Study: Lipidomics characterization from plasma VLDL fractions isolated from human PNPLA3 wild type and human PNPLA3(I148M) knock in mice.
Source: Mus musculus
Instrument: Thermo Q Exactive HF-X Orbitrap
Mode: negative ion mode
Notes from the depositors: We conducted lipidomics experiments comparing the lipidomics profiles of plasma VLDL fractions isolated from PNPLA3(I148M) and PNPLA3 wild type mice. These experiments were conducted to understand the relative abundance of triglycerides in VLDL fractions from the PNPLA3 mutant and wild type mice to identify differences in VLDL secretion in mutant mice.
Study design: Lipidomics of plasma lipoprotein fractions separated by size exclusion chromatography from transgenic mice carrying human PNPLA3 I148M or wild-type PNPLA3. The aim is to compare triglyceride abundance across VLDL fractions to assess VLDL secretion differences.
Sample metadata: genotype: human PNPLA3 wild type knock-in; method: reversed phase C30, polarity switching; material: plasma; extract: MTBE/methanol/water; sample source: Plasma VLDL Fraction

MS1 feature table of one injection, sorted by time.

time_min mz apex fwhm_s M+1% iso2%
12.33 566.893 1.9e5 10 - -
12.33 517.922 1.5e5 11 - -
12.33 424.934 1.3e5 10 - -
12.33 688.958 1.2e5 17 - -
12.33 564.896 1.1e5 12 - -
12.33 918.615 1.1e5 10 - -
12.33 453.432 1.0e5 14 - -
12.33 600.854 1.0e5 10 - -
12.33 462.889 9.8e4 10 - -
12.33 620.800 9.6e4 9 - -
12.33 434.981 9.4e4 13 - -
12.33 355.087 9.0e4 26 - -
12.33 582.845 8.1e4 9 - -
12.33 483.443 7.7e4 19 - -
12.33 476.905 6.4e4 9 - -
12.34 253.145 1.0e5 26 - -
12.34 425.400 1.0e5 16 - -
12.34 501.910 9.7e4 8 - -
12.34 690.956 9.4e4 10 - -
12.36 443.152 1.4e5 9 - -
12.36 534.930 1.3e5 15 - -
12.36 372.127 8.9e4 79 - -
12.36 299.919 7.2e4 12 - -
12.37 248.730 1.3e5 17 - -
12.37 299.098 1.3e5 49 - -
12.37 582.909 1.0e5 25 - -
12.37 287.099 9.2e4 42 - -
12.37 236.106 8.2e4 5 - -
12.37 448.997 6.8e4 5 - -
12.38 372.114 1.7e5 13 - -
12.38 249.964 1.6e5 18 - -
12.38 652.829 1.3e5 18 - -
12.38 345.983 8.5e4 10 - -
12.38 610.843 8.2e4 19 - -
12.38 540.924 8.0e4 9 - -
12.38 590.898 7.3e4 9 - -
12.38 230.041 6.8e4 18 - -
12.38 231.048 6.6e4 22 - -
12.38 439.889 6.6e4 13 - -
12.40 357.064 1.3e5 17 - -
12.40 243.060 1.2e5 12 - -
12.40 722.619 1.1e5 11 - -
12.40 876.523 1.0e5 7 - -
12.40 576.882 1.0e5 5 - -
12.40 624.859 9.3e4 18 - -
12.40 300.082 8.4e4 19 - -
12.40 285.909 7.1e4 21 - -
12.40 329.158 6.5e4 6 - -
12.40 222.878 6.5e4 13 - -
12.40 634.882 5.7e4 4 - -
12.40 571.894 5.5e4 5 - -
12.40 427.157 5.5e4 7 - -
12.41 538.927 1.6e5 8 - -
12.41 369.103 1.0e5 29 - -
12.41 317.097 9.8e4 11 - -
12.41 428.101 5.9e4 11 - -
12.41 208.049 5.6e4 27 - -
12.43 414.125 1.0e5 12 - -
12.43 562.875 6.6e4 6 - -
12.45 315.082 7.2e4 7 - -
12.46 249.015 1.1e5 8 - -
12.46 840.947 7.8e4 8 - -
12.47 304.914 6.0e4 6 - -
12.49 658.820 6.4e4 7 - -
12.50 232.932 1.2e5 4 - -
12.50 225.897 1.1e5 15 - -
12.50 735.583 6.6e4 5 - -
12.50 458.894 6.4e4 6 - -
12.50 371.902 5.8e4 13 - -
12.50 202.918 4.8e4 10 - -
12.53 339.905 8.8e4 15 - -
12.53 280.090 8.3e4 30 - -
12.55 350.868 1.2e5 6 - -
12.55 453.432 6.1e4 10 - -
12.56 249.214 8.4e4 11 - -
12.56 414.985 5.8e4 11 - -
12.58 248.827 9.2e4 16 - -
12.58 311.169 8.0e4 10 - -
12.59 552.943 7.8e4 13 - -
12.62 325.184 7.6e4 35 - -
12.62 353.955 6.5e4 12 - -
12.65 249.117 1.1e5 18 - -
12.67 249.964 1.3e5 22 - -
12.68 735.582 6.6e4 5 - -
12.68 507.208 4.7e4 4 - -
12.68 203.060 4.5e4 11 - -
12.71 224.929 1.3e5 22 - -
12.71 590.898 6.7e4 9 - -
12.71 237.076 6.3e4 4 - -
12.73 312.911 1.3e5 66 - -
12.73 483.443 7.3e4 17 - -
12.73 514.921 6.2e4 9 - -
12.74 358.899 1.6e5 11 - -
12.76 249.120 7.9e4 9 - -
12.76 414.125 5.9e4 4 - -
12.77 650.557 8.6e4 11 - -
12.77 756.945 7.1e4 15 - -
12.79 649.553 1.2e5 26 - -
12.79 304.914 1.0e5 27 - -
12.79 311.169 7.3e4 9 - -
